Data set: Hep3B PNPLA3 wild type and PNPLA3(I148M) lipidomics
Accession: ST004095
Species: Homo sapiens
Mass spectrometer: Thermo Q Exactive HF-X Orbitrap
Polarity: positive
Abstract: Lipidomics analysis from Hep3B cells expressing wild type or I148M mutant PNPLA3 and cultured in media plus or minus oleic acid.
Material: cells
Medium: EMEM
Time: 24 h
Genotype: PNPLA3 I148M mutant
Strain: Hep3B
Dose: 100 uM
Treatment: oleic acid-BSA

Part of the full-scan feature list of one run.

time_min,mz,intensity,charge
10.31,1570.0829,2.3e6,1
10.31,861.5468,1.2e6,1
10.31,1494.0569,1.1e6,1
10.31,770.7366,1.1e6,-
10.31,849.5613,7.1e5,-
10.31,676.4903,6.8e5,1
10.31,703.5417,6.5e5,-
10.32,749.5326,7.7e6,1
10.32,1482.0532,1.6e6,1
10.32,708.5522,1.2e6,-
10.32,1550.0201,9.8e5,1
10.32,574.4464,8.6e5,-
10.32,808.4848,7.3e5,-
10.34,786.4998,8.0e6,1
10.34,601.5186,5.2e6,1
10.34,707.6053,2.9e6,1
10.34,1513.0440,2.1e6,1
10.34,771.5146,1.7e6,1
10.34,696.4955,6.7e5,-
10.35,1520.0656,1.4e6,1
10.35,758.3818,1.0e6,-
10.37,1539.0634,4.6e6,1
10.37,822.5278,2.5e6,1
10.37,802.4730,9.6e5,-
10.38,1050.6933,1.9e6,1
10.38,727.6702,9.5e5,1
10.38,907.5311,7.3e5,-
10.38,773.5317,7.1e5,-
10.40,625.5185,7.9e6,1
10.40,492.4771,5.1e6,1
10.40,510.4878,4.1e6,1
10.40,729.6609,3.7e6,1
10.40,885.5484,3.5e6,1
10.40,790.5603,3.2e6,1
10.40,532.4698,2.3e6,1
10.40,1542.0757,1.1e6,1
10.40,698.5553,7.9e5,-
10.40,1508.0695,6.5e5,-
10.41,702.6509,6.6e6,-
10.41,726.5061,3.2e6,1
10.41,691.5745,2.0e6,1
10.41,520.5087,1.2e6,-
10.41,384.3256,9.2e5,-
10.41,743.6761,8.5e5,-
10.41,386.3413,7.4e5,-
10.42,862.6247,7.1e6,1
10.42,884.6067,2.1e6,1
10.42,688.6335,1.2e6,-
10.42,1581.1086,1.1e6,-
10.42,1555.0935,9.5e5,-
10.42,589.5194,7.5e5,-
10.42,369.3510,7.1e5,-
10.44,887.5632,4.0e6,1
10.44,844.6130,9.9e5,1
10.44,882.6013,9.8e5,-
10.44,909.5447,8.2e5,-
10.44,816.5492,7.0e5,-
10.46,755.5573,2.6e6,-
10.46,1679.1301,9.3e5,1
10.46,607.3912,6.7e5,-
10.47,1582.1137,1.1e6,1
10.47,868.6060,8.6e5,-
10.48,1572.0692,1.7e6,1
10.48,813.4970,1.6e6,1
10.48,1556.0971,1.1e6,1
10.48,1493.0791,1.1e6,-
10.48,247.2419,1.1e6,-
10.48,1506.0828,1.0e6,-
10.48,928.5907,8.5e5,-
10.48,651.5343,6.6e5,-
10.50,1567.1164,7.5e6,1
10.50,603.5342,5.7e6,1
10.50,750.5649,3.1e6,1
10.50,1550.0884,2.3e6,1
10.50,690.5411,2.0e6,1
10.50,265.2524,1.7e6,-
10.50,790.5379,1.3e6,-
10.50,1519.0949,1.2e6,1
10.50,647.6454,6.6e5,-
10.51,1500.0967,3.2e6,1
10.51,1531.0973,1.3e6,1
10.51,739.5246,1.3e6,-
10.51,848.5996,1.2e6,-
10.51,337.4697,1.1e6,-
10.51,836.5913,7.0e5,-
10.51,786.0931,6.9e5,-
10.53,786.5279,4.9e6,1
10.53,890.5751,4.6e6,1
10.53,613.5191,3.4e6,1
10.53,873.5500,1.4e6,-
10.53,341.1233,1.2e6,-
10.53,740.5586,8.7e5,-
10.53,799.1361,8.0e5,-
10.54,214.4763,2.0e6,-
10.57,703.6672,3.4e6,-
10.57,703.4600,2.3e6,-
10.57,703.7092,2.2e6,-
10.57,703.2520,1.1e6,-
10.59,707.5837,3.8e6,-
10.59,703.9148,2.5e6,1
